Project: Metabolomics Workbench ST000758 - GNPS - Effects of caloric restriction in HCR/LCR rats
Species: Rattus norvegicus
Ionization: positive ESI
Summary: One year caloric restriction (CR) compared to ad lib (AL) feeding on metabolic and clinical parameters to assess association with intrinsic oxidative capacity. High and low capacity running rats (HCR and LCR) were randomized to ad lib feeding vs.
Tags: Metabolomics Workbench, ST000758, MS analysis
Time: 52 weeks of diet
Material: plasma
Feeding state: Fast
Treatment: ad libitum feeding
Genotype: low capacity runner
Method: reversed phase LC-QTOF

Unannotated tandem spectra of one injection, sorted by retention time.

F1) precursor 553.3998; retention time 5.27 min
{"mz": [273.2581,369.3510,372.1001,446.1162,536.3755], "intensity": [35,1000,33,39,120]}

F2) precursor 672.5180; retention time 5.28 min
{"mz": [169.0988,173.1326,265.1943,267.2108,283.2098,285.2220,311.2616,337.2753,337.3027,357.2393,481.3920,547.0359,619.4669,619.5035,637.4797,655.4774,672.5096], "intensity": [33,33,78,33,87,102,71,612,69,70,33,47,209,50,1000,64,676]}

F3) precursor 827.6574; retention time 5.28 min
{"mz": [184.0739,809.5895], "intensity": [178,1000]}

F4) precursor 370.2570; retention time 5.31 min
{"mz": [57.0710,69.0731,83.0846,104.1050,110.0639,118.9147,135.1229,148.1203,162.9479,180.9586,216.1842,240.0347,262.2496,352.3226,353.3530,361.2346,361.2502,370.2581], "intensity": [14,15,33,31,19,53,21,15,234,70,18,38,186,11,69,35,209,1000]}

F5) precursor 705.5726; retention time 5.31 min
{"mz": [163.1150,179.1073,184.0733,186.0758,186.0856,187.0800,219.1777,315.1650,341.9976,342.0172,369.3566,373.1144,576.2635,632.3300,688.3858,688.4474,705.5670], "intensity": [19,49,163,30,69,13,105,26,36,27,57,9,24,206,174,13,1000]}

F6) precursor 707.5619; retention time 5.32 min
{"mz": [59.0617,184.0733,369.3414,370.3560,494.4848,494.5044,500.4857,524.5031,648.4940,672.4933,707.5659], "intensity": [9,12,8,12,45,13,61,179,223,21,1000]}

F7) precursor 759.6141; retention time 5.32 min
{"mz": [184.0727,701.5554], "intensity": [463,1000]}

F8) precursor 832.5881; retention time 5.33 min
{"mz": [184.0730,219.1754,220.1776,350.1720,568.3361,569.3375,649.5413,759.4370,772.5385,773.5213,787.5097,814.5748,814.6317,829.8915,832.5818], "intensity": [61,52,18,16,15,31,18,11,12,53,344,30,22,11,1000]}

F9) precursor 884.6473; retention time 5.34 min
{"mz": [184.0722,808.5851,822.5139,825.5251,826.5941], "intensity": [135,1000,33,39,628]}

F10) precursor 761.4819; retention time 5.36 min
{"mz": [163.1119,179.1076,219.1737,519.1974,520.2045,576.2711,632.3333,688.3965,703.5664,744.4554,761.4849], "intensity": [53,31,1000,35,53,61,304,375,32,275,878]}

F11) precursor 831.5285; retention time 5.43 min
{"mz": [184.0734,185.0749,186.0781,219.1745,350.1729,431.3533,568.3350,660.3928,686.4775,702.3799,758.4500,772.5422,786.5038,811.6002,813.6080,814.5288], "intensity": [226,61,37,162,57,69,109,89,61,103,48,105,693,36,1000,42]}

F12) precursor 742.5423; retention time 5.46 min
{"mz": [88.1129,89.1154,119.0892,125.0020,184.0743,352.3581,352.3787,707.5512,724.5116,724.5420,725.5079,742.5392], "intensity": [24,6,9,7,105,152,17,11,38,27,57,1000]}

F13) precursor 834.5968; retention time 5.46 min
{"mz": [184.0734,219.1741,388.3570,469.3653,649.5255,651.5418,771.5159,775.5245,776.5841,799.5057,816.5939,831.8862,834.6005], "intensity": [91,21,51,346,13,37,19,48,30,19,227,16,1000]}

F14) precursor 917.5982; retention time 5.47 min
{"mz": [163.1108,217.1605,219.1735,468.2105,469.3647,470.3687,471.3703,519.1988,524.2732,552.3458,575.2739,630.3253,631.3130,631.3337,770.5022,770.5260,826.4862,917.6017], "intensity": [37,40,261,78,185,301,152,49,221,98,58,55,57,116,41,80,38,1000]}

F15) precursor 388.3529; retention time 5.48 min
{"mz": [57.0757,89.0584,101.0601,102.1291,111.0481,129.0565,147.0607,147.0726,241.1792,259.1873,259.2021,371.2079,371.2326,371.3155,371.3282,388.3558], "intensity": [7,13,23,14,31,106,44,32,43,22,22,26,79,108,48,1000]}

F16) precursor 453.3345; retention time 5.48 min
{"mz": [88.1146,187.0354,239.1477,240.1484,435.3764,453.3324], "intensity": [34,231,15,15,114,1000]}

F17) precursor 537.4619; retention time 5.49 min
{"mz": [59.0640,282.0538,297.0237,417.1595,461.3796,461.4024,496.1996,520.1182,537.4547], "intensity": [418,304,125,37,117,272,121,82,1000]}

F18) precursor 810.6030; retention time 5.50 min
{"mz": [184.0715,792.5846,810.5938], "intensity": [166,554,1000]}

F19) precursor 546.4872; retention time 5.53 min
{"mz": [83.0870,100.1126,184.0681,199.1522,323.1957,367.3253,369.3428,371.3581,385.3487,397.3864,427.3082,487.2578,511.4194,528.3303,528.4001,529.3657,529.4176,546.4810], "intensity": [49,399,27,38,72,180,65,116,128,40,21,59,61,31,15,216,62,1000]}

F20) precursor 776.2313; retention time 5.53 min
{"mz": [184.0718,223.0635,266.9943,281.0506,297.0824,299.0604,341.0172,355.0696,371.1014,389.1153,429.0877,445.1183,503.1063,519.1373,593.4592,717.4394,741.1957,776.2307], "intensity": [48,53,36,117,47,32,136,366,400,31,178,184,139,55,39,35,138,1000]}

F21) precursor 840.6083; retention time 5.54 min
{"mz": [184.0734,449.3460,780.5641,822.6016,840.6092], "intensity": [168,30,42,829,1000]}

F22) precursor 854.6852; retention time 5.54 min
{"mz": [149.0236,167.0326,184.0730,261.1519,279.1588,391.2845,408.3062,429.3717,447.3469,836.6107], "intensity": [146,36,114,36,69,1000,51,225,113,650]}

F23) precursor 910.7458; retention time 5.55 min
{"mz": [141.1634,184.0751,289.1800,307.1868,429.3722,447.3481,447.3871,464.3682,464.4048,834.5999,850.4851,852.6099,893.7524,910.7324], "intensity": [46,34,87,38,1000,977,90,33,114,188,47,241,68,33]}

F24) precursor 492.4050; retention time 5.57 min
{"mz": [102.1281,251.0345,307.1070,325.2205,363.1700,363.1838,363.2073,418.3618,419.2352,429.3716,447.3438,475.2963,475.3155,475.3495,492.4059], "intensity": [1000,59,282,67,481,61,35,76,483,274,59,513,101,40,848]}

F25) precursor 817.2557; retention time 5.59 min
{"mz": [59.0623,179.1048,184.0727,219.1722,220.1812,233.1883,371.2417,470.2289,582.3627,632.3290,688.3901,730.5405,744.4608,782.5724,798.5676,799.6036,800.5233,817.2614], "intensity": [98,171,226,497,64,49,60,80,102,58,79,562,96,54,47,506,422,1000]}

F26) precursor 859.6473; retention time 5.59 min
{"mz": [184.0729,301.1403,413.2668,469.3466,799.5209,800.5312,841.5690,859.6582], "intensity": [101,31,685,214,24,22,28,1000]}

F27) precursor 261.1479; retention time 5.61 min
{"mz": [98.9765,99.9812,116.9182,129.0661,139.9981,140.9952,158.9940,159.9988,160.0368,200.0611,201.0238,201.0985,226.1790,261.1451], "intensity": [1000,260,112,89,123,154,676,258,131,73,55,74,117,84]}

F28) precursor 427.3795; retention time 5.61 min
{"mz": [59.0658,121.1045,129.0516,139.1118,139.1240,185.1176,203.1280,297.2420,315.2437,315.2624,343.2030,371.1697,410.4041,427.3838], "intensity": [59,56,29,241,60,800,692,220,272,182,189,148,776,1000]}

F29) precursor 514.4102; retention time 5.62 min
{"mz": [57.0720,85.0661,85.1026,88.1139,97.0305,115.0399,171.1001,199.0975,253.2999,353.3121,367.3219,391.2844,452.2383,454.3997,469.3856,469.3947,497.3730,514.4070], "intensity": [53,21,10,86,11,84,22,183,63,43,120,11,60,49,49,62,38,1000]}

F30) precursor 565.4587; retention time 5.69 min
{"mz": [59.0625,165.0924,177.0978,302.9615,417.3460,429.3664,489.3895,505.4312,547.4550,565.4560], "intensity": [295,37,34,45,52,289,1000,159,60,788]}

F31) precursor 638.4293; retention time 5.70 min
{"mz": [88.1123,271.2004,335.1725,453.1214,509.1870,565.2459,621.3080,638.4337], "intensity": [100,37,46,71,170,122,1000,431]}

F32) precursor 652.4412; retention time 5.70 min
{"mz": [102.1262,107.0874,261.2183,369.3379,369.3539,599.4856,599.5214,617.4985,617.5373,635.3548], "intensity": [256,41,64,73,141,72,217,208,110,1000]}

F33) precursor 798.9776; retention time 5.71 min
{"mz": [149.0213,167.0339,184.0747,261.1466,279.1566,391.2843,605.4754,727.5309,780.5417,780.5691,780.6087], "intensity": [262,77,178,65,126,1000,38,41,132,208,54]}

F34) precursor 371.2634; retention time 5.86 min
{"mz": [86.0979,104.1097,118.9214,154.9424,162.9467,180.9557,184.0750,222.0219,239.1402,240.0353,264.2697,268.2634,354.3745,362.2607,371.2668], "intensity": [31,16,47,16,222,74,25,54,19,30,191,21,112,385,1000]}

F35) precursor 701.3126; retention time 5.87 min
{"mz": [124.9982,184.0726,184.0931,339.2917,340.2864,370.3662,665.5178,666.5069,666.5303], "intensity": [75,1000,63,332,86,89,80,200,40]}

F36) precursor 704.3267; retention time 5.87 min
{"mz": [125.0001,184.0736,185.0766,686.5669,702.3152], "intensity": [43,1000,328,80,52]}

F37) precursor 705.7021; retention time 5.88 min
{"mz": [124.9999,184.0738,185.0767,186.0779,687.5706,703.3212], "intensity": [33,1000,388,174,49,32]}

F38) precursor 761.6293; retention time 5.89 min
{"mz": [184.0738,703.5762,761.6249], "intensity": [250,1000,197]}

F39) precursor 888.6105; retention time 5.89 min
{"mz": [184.0726,627.5391,628.5405,830.5658,888.6131], "intensity": [84,86,562,1000,236]}

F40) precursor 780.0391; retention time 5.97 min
{"mz": [184.0738,596.4753,757.5574,778.5355,780.0444], "intensity": [1000,48,38,34,59]}

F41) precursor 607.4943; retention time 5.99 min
{"mz": [179.1432,239.0937,277.2235,313.2741,351.2551,537.3915,589.4783,607.4856], "intensity": [65,80,99,100,85,31,1000,441]}

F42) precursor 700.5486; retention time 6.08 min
{"mz": [119.0860,120.0885,211.1509,264.2668,291.2122,309.2230,337.2727,339.2897,369.3529,383.2573,383.3351,384.3402,647.5031,665.5136,682.5635,683.4724,683.5129,700.5404], "intensity": [48,33,42,56,76,123,53,1000,38,115,48,39,178,926,112,239,33,663]}

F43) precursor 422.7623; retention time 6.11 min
{"mz": [86.0980,163.0139,295.1941,367.1950,419.2545,422.7648], "intensity": [33,34,45,1000,108,438]}

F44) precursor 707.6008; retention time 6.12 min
{"mz": [184.0732,185.0765,186.0765,705.2415,707.5943], "intensity": [274,61,24,11,1000]}

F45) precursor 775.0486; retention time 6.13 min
{"mz": [184.0742,478.3322,522.5128,550.3088,550.3327,552.3726,610.9374,623.5165,640.4239,717.5640,717.5867,717.6094,739.5384,745.5283,756.5340,757.5631,775.0501], "intensity": [78,76,53,23,80,16,16,50,42,9,44,18,27,18,27,9,1000]}

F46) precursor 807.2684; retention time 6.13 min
{"mz": [124.9997,184.0733,185.0762,804.9791], "intensity": [52,1000,282,124]}

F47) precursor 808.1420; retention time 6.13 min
{"mz": [124.9999,184.0735,185.0767,186.0778], "intensity": [52,1000,248,52]}

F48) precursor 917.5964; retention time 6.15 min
{"mz": [217.1548,219.1750,263.1681,307.1124,362.1635,525.2872,564.3381,581.3486,686.3787,687.3723,742.4354,743.4426,782.4922,798.5073,799.5120,859.6159,900.5997,917.5947], "intensity": [76,308,41,74,41,50,162,38,29,41,40,183,27,34,627,53,29,1000]}

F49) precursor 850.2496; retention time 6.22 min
{"mz": [184.0740,223.0620,267.0002,281.0513,297.0822,299.0592,341.0197,355.0705,359.0280,371.1025,415.0352,429.0886,445.1201,503.1067,519.1393,577.1289,815.2156,850.2511], "intensity": [26,30,27,65,40,18,87,376,21,305,21,148,165,51,31,32,139,1000]}

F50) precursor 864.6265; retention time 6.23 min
{"mz": [184.0724,526.3336,608.3193,804.5497,806.5674,846.6368], "intensity": [205,46,43,54,1000,273]}

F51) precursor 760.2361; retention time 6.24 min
{"mz": [125.0003,184.0736,185.0767,186.0780,758.1322], "intensity": [54,1000,374,116,46]}

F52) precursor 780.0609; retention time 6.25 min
{"mz": [184.0736,185.0760,758.5696,759.5740,760.5768], "intensity": [488,70,777,1000,450]}

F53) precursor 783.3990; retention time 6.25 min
{"mz": [86.0981,125.0005,184.0734,184.9626,185.0761,496.3402,497.3422,781.0607], "intensity": [37,88,1000,58,373,34,38,184]}

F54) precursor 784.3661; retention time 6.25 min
{"mz": [125.0001,184.0737,185.0767,186.0781,782.0543], "intensity": [46,1000,472,201,119]}

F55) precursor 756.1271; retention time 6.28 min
{"mz": [184.0744,367.3312,369.3518,736.5958], "intensity": [1000,104,42,148]}

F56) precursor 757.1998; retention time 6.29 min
{"mz": [184.0728,478.3302,502.3202,502.3670,599.3952,628.9290], "intensity": [1000,101,69,46,76,52]}

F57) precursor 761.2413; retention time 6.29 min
{"mz": [124.9999,184.0735,185.0764,186.0777,759.5724], "intensity": [35,1000,368,208,45]}

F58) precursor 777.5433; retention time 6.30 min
{"mz": [184.0755,478.3296,490.2904,502.3285,521.3015,575.5072,579.5323,649.4184,664.2611,737.4382,754.5654,758.5703,759.5768,759.6012,760.5734,761.5808,772.5457,777.5422], "intensity": [15,70,13,110,11,50,17,26,9,21,10,22,30,15,15,17,9,1000]}

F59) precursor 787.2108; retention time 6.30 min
{"mz": [125.0008,184.0732,185.0766,186.0767,369.3542,758.5573,758.5789,765.5715,770.5735,782.5750,785.0797], "intensity": [40,1000,291,221,33,92,81,42,31,132,37]}

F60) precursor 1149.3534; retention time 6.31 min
{"mz": [184.0729,758.5682,759.5716,782.5685,783.5725,1149.3383], "intensity": [73,1000,142,460,58,38]}

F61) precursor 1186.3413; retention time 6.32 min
{"mz": [184.0734,758.5673,759.5753,760.5809,780.5576,781.5411,782.5675,783.5769,784.5840,804.5488,805.5558,806.5621,808.5828,809.5871,830.5664,831.5857,832.5841,1186.3499], "intensity": [105,381,156,44,103,62,1000,180,87,68,43,197,632,137,153,62,144,441]}

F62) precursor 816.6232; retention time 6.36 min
{"mz": [184.0729,758.5687,808.5847,816.6151], "intensity": [166,1000,219,280]}

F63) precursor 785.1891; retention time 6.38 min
{"mz": [124.9997,184.0731,185.0759,783.0612], "intensity": [48,1000,180,58]}

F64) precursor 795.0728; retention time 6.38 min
{"mz": [184.0729,185.0795,579.5382,597.4816,598.4865,758.5640,759.5807,780.5515,781.5502,781.5844,782.5704,783.5715,784.5865,785.5826,786.5922,787.5862,788.6032,795.0683], "intensity": [756,133,141,124,106,558,268,531,236,117,244,179,618,1000,719,370,114,414]}

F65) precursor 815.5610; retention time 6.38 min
{"mz": [184.0732,219.1713,478.3257,502.3333,504.3423,526.3270,527.3216,552.3262,674.4239,674.4583,675.4333,742.4689,780.5222,784.5873,798.5189,806.5832,808.5804,815.5643], "intensity": [130,18,23,57,61,38,13,21,25,15,22,19,13,17,26,36,256,1000]}

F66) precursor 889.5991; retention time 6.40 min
{"mz": [217.1594,219.1742,468.2082,524.2752,575.2641,630.3152,631.3260,686.3812,687.3892,687.4117,742.4304,743.4496,758.5837,806.5836,807.5618,816.5214,816.5602,889.5912], "intensity": [194,1000,286,841,317,206,566,346,117,178,112,577,219,122,343,123,123,338]}

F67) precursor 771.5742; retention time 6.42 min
{"mz": [184.0742,185.0775,369.3499,370.3571,579.5281,579.5516,580.5380,581.5414,582.5429,630.5479,717.5950,736.5545,754.5580,758.5663,759.5711,771.5724], "intensity": [175,30,100,121,25,19,203,136,545,41,26,43,94,172,20,1000]}

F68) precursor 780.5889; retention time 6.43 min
{"mz": [146.9823,184.0740,575.5071,597.4857,721.4770,758.5702,759.5732,760.5796], "intensity": [36,608,77,264,364,1000,860,42]}

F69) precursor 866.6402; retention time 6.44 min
{"mz": [184.0733,808.5867,866.6338], "intensity": [126,1000,325]}

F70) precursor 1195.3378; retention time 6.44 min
{"mz": [184.0746,780.5500,782.5727,784.5803,785.5890,786.5845,786.6109,787.5993,797.5910,806.5583,808.5582,808.5859,809.5928,810.5875,820.5858,821.5829,822.5915,1195.3472], "intensity": [35,19,35,188,237,74,33,46,15,24,16,28,30,16,45,33,39,1000]}

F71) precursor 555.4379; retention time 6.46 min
{"mz": [223.0613,257.2218,298.0835,355.0670,356.0803,369.3520,372.0986,413.2711,495.3668,520.4346,520.4626,520.5239,523.4258,537.5007,537.5159,538.1683,538.4065,538.4303], "intensity": [84,79,49,252,119,1000,258,71,63,80,48,128,48,49,114,130,49,49]}

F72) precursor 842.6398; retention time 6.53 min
{"mz": [184.0735,784.5852,842.6362], "intensity": [114,1000,223]}

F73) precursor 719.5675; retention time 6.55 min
{"mz": [135.1171,147.1165,161.1327,184.0734,185.0771,287.2730,315.1973,333.2083,351.2186,369.3520,683.5372,701.5518,717.2584,719.5756], "intensity": [6,8,8,142,24,7,6,13,21,171,6,20,5,1000]}

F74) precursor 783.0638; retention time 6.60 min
{"mz": [125.0007,184.0734,185.0751,593.5488,734.5654,735.5807,756.5508,783.0645], "intensity": [34,1000,44,33,53,38,36,159]}
